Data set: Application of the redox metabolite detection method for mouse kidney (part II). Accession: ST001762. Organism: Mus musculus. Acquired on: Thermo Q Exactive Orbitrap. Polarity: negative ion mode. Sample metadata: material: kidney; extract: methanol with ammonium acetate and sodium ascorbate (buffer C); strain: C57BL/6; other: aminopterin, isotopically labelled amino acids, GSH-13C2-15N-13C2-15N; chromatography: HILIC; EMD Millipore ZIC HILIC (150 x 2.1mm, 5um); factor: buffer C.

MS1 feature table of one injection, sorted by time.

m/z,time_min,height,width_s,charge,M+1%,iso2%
202.109,6.27,2.2e5,18,-,-,-
114.936,6.27,2.1e5,47,-,-,-
129.015,6.27,1.9e5,16,-,-,-
459.600,6.27,1.7e5,22,-,-,-
176.002,6.27,1.6e5,18,-,-,-
289.049,6.27,1.4e5,6,-,-,-
191.011,6.27,1.3e5,9,-,-,-
98.025,6.27,1.1e5,27,-,-,-
146.018,6.27,1.1e5,40,-,-,-
154.087,6.27,1.1e5,59,-,-,-
166.996,6.27,9.7e4,19,-,-,-
234.697,6.27,9.6e4,4,-,-,-
284.125,6.27,9.2e4,15,-,-,-
255.365,6.27,8.9e4,4,-,-,-
341.037,6.27,8.7e4,9,-,-,-
340.104,6.29,3.1e5,15,-,-,-
228.993,6.30,3.8e5,24,-,-,-
384.061,6.30,3.3e5,17,1,23,-
321.047,6.30,3.2e5,28,-,-,-
392.048,6.30,1.7e5,35,-,-,-
191.029,6.30,1.5e5,9,-,-,-
215.092,6.30,1.2e5,15,-,-,-
159.078,6.30,9.4e4,16,-,-,-
154.999,6.30,8.9e4,41,-,-,-
206.031,6.30,8.7e4,30,-,-,-
125.991,6.30,7.4e4,9,-,-,-
865.182,6.32,1.7e5,24,-,-,-
130.999,6.32,1.1e5,25,-,-,-
391.155,6.32,1.0e5,14,-,-,-
197.987,6.32,1.0e5,10,-,-,-
142.015,6.32,9.8e4,25,-,-,-
335.029,6.32,8.7e4,10,-,-,-
373.033,6.32,7.3e4,4,-,-,-
95.980,6.35,4.9e5,89,-,-,-
255.032,6.35,4.3e5,18,3,26,-
126.987,6.35,3.0e5,12,-,-,-
318.022,6.35,1.4e5,11,-,-,-
125.995,6.35,1.3e5,15,-,-,-
250.145,6.35,1.1e5,3,-,-,-
228.000,6.35,1.0e5,8,-,-,-
